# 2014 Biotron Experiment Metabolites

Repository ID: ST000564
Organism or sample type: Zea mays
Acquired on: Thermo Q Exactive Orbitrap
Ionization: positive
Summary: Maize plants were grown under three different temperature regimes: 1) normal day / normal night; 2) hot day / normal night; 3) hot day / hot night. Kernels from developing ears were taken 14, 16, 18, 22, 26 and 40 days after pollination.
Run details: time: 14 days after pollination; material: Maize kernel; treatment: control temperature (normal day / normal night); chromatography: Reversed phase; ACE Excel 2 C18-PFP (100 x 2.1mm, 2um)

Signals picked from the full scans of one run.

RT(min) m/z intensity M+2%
1.77 104.1076 6.1e6 -
1.80 348.0705 1.1e7 -
1.85 104.1075 5.9e6 -
1.85 102.9709 3.4e6 -
1.88 140.0685 1.9e6 -
1.95 130.0502 3.2e6 -
2.02 175.0240 7.5e6 -
2.02 193.0348 5.1e6 -
2.02 308.0210 4.7e6 -
2.02 215.0166 4.3e7 1
2.02 212.0079 1.0e7 -
2.02 154.5182 4.9e6 -
2.02 157.0136 3.7e6 2
2.02 139.0029 2.3e6 -
2.03 129.0186 1.8e7 1
2.03 147.0290 1.1e7 1
2.03 145.5131 6.2e6 -
2.16 104.1075 5.3e6 -
2.21 102.9709 3.5e6 -
2.28 104.1075 5.4e6 -
2.30 102.9708 3.6e6 -
2.31 132.1023 3.6e7 -
2.31 86.0972 2.8e6 -
2.33 101.0240 2.5e6 -
2.36 101.0240 9.1e6 -
2.39 174.9918 1.9e6 -
2.41 101.0239 1.4e7 1
2.41 117.5184 2.4e6 -
2.41 275.0071 2.9e6 -
2.42 202.9864 2.0e6 -
2.44 104.1075 4.9e6 -
2.58 102.9708 3.8e6 -
2.61 86.0972 2.7e6 -
2.62 132.1023 4.3e7 -
2.66 102.9709 4.0e6 -
2.74 90.5266 3.3e6 -
2.77 104.1076 3.7e6 -
2.79 102.9708 3.9e6 -
2.79 90.5266 3.2e6 -
2.82 102.9709 4.1e6 -
2.84 90.5266 3.4e6 -
2.85 102.9709 4.1e6 -
2.89 102.9708 4.2e6 -
2.96 102.9708 4.1e6 -
2.96 104.1075 4.2e6 -
3.06 102.9708 4.4e6 -
3.07 104.1075 3.8e6 -
3.12 102.9708 4.4e6 -
3.24 102.9709 4.4e6 -
3.28 102.9709 4.4e6 -
3.28 90.5266 3.5e6 -
3.48 102.9709 4.4e6 -
3.53 104.1075 3.2e6 -
3.53 102.9709 4.5e6 -
3.55 182.0816 3.9e7 -
3.55 165.0549 4.2e6 -
3.55 136.0760 2.5e6 -
3.62 102.9708 4.5e6 -
3.65 102.9709 4.5e6 -
3.69 102.9709 4.4e6 -
3.71 102.9709 4.4e6 -
3.76 102.9708 4.2e6 -
3.78 332.5615 2.8e6 -
3.78 123.0557 2.1e6 -
3.80 102.9708 4.4e6 -
3.83 102.9708 4.4e6 -
3.89 102.9708 4.5e6 -
3.95 102.9709 4.7e6 -
4.02 102.9708 4.9e6 -
4.11 143.9970 3.3e6 -
4.13 102.9709 4.8e6 -
4.25 102.9708 4.9e6 -
4.29 102.9709 4.9e6 -
4.42 102.9708 4.9e6 -
4.44 102.9708 4.9e6 -
4.51 102.9708 5.0e6 -
4.55 102.9708 5.0e6 -
4.64 102.9708 5.0e6 -
4.73 102.9708 5.1e6 -
4.84 102.9708 5.2e6 -
4.91 102.9708 5.1e6 -
4.95 102.9708 5.2e6 -
5.15 102.9708 5.3e6 -
5.15 136.9535 2.6e6 -
5.16 148.9763 3.0e6 -
5.24 102.9708 5.1e6 -
5.26 140.0685 2.6e6 -
5.28 116.9667 3.0e6 -
5.29 102.9709 5.3e6 -
5.29 120.9814 4.0e6 -
5.29 84.9604 1.9e6 -
5.32 102.9708 5.3e6 -
5.40 102.9708 5.1e6 -
5.45 102.9708 5.3e6 -
5.47 102.9709 5.2e6 -
5.56 102.9708 4.8e6 -
5.59 90.5265 3.2e6 -
5.66 90.5265 4.4e6 -
5.68 125.9866 3.6e6 -
5.70 159.9695 3.0e6 -
5.74 90.5265 6.9e6 -
5.75 99.5318 4.8e6 -
5.75 88.0239 3.3e6 -
5.79 90.5266 8.1e6 -
5.79 79.0187 4.1e6 -
5.81 99.5318 3.7e6 -
5.84 90.5265 9.3e6 -
5.86 79.0187 3.9e6 -
5.89 141.9589 3.1e6 -
5.89 139.9824 3.2e6 -
5.92 90.5266 1.1e7 -
5.93 268.1041 3.4e6 1
5.93 99.5318 5.5e6 -
5.98 90.5265 1.3e7 -
6.01 102.0345 6.1e6 -
6.02 90.5265 1.3e7 -
6.04 99.5318 5.1e6 -
6.06 102.0345 7.9e6 -
6.07 99.5317 5.2e6 -
6.08 182.9852 2.9e6 -
6.10 90.5265 1.4e7 -
6.10 99.5318 5.0e6 -
6.13 102.0345 9.5e6 -
6.14 81.5212 2.0e6 -
6.17 90.5265 1.4e7 -
6.18 99.5317 4.8e6 -
6.20 102.0345 1.4e7 -
6.20 122.5476 2.1e6 -
6.23 81.5212 2.4e6 -
6.24 99.5318 4.7e6 -
6.28 81.5212 2.5e6 -
6.32 81.5212 2.7e6 -
6.35 158.9615 2.8e6 -
6.36 166.0864 4.4e7 -
6.36 120.0811 6.6e6 -
6.37 99.5317 5.5e6 -
6.38 284.0986 4.0e6 -
6.38 81.5212 2.9e6 -
6.40 110.0206 4.5e6 -
6.40 98.5127 3.9e6 -
6.41 99.5318 5.0e6 -
6.44 90.5265 1.5e7 -
6.46 102.0345 2.0e7 -
6.48 99.5318 7.0e6 -
6.51 81.5212 3.6e6 -
6.52 90.5265 1.5e7 -
6.54 102.0345 2.4e7 -
6.60 102.0346 2.4e7 -
6.60 81.5213 3.7e6 -
6.64 102.0345 2.5e7 -
6.64 81.5212 3.8e6 -
6.72 90.5266 1.4e7 -
6.75 158.0813 2.9e6 -
6.78 102.0346 3.1e7 -
6.78 90.5265 1.4e7 -
6.78 81.5212 4.5e6 -
6.80 98.5128 4.1e6 -
6.84 102.0345 3.2e7 -
6.85 90.5265 1.4e7 -
6.90 102.0345 3.3e7 -
6.92 81.5212 4.9e6 -
6.98 81.5213 5.3e6 -
7.06 90.5265 1.4e7 -
7.10 90.5266 1.4e7 -
7.11 81.5212 5.7e6 -
7.12 90.5265 1.4e7 -
7.15 157.0837 5.4e6 -
7.15 135.1019 3.2e6 -
7.21 81.5212 5.5e6 -
7.24 197.5444 3.1e6 -
7.27 90.5266 1.3e7 -
7.34 81.5212 6.2e6 -
7.35 90.5265 1.3e7 -
7.37 81.5212 6.3e6 -
7.42 81.5212 6.4e6 -
7.45 298.0968 5.3e6 4
7.47 90.5265 1.3e7 -
7.47 145.0355 2.7e6 -
7.50 102.0345 4.8e7 -
7.50 81.5212 6.6e6 -
7.57 245.5603 7.8e6 -
7.60 370.1139 5.9e7 3
7.60 392.0950 2.1e7 3
7.60 389.0874 5.4e6 -
7.61 111.0397 1.1e7 -
7.61 225.0471 1.3e7 -
7.65 102.0347 3.8e7 -
7.65 90.5266 9.5e6 -
7.65 81.5212 5.0e6 -
7.65 265.1550 3.4e6 1
7.67 90.5266 1.1e7 -
7.70 110.0206 1.2e7 -
7.71 171.0992 1.9e6 -
7.73 205.0974 1.3e7 -
7.73 208.1162 1.0e7 1
7.73 81.5212 6.6e6 -
7.73 188.0709 3.4e6 -
7.73 207.1100 2.7e6 -
7.73 191.0896 2.4e6 -
7.76 90.5265 1.1e7 -
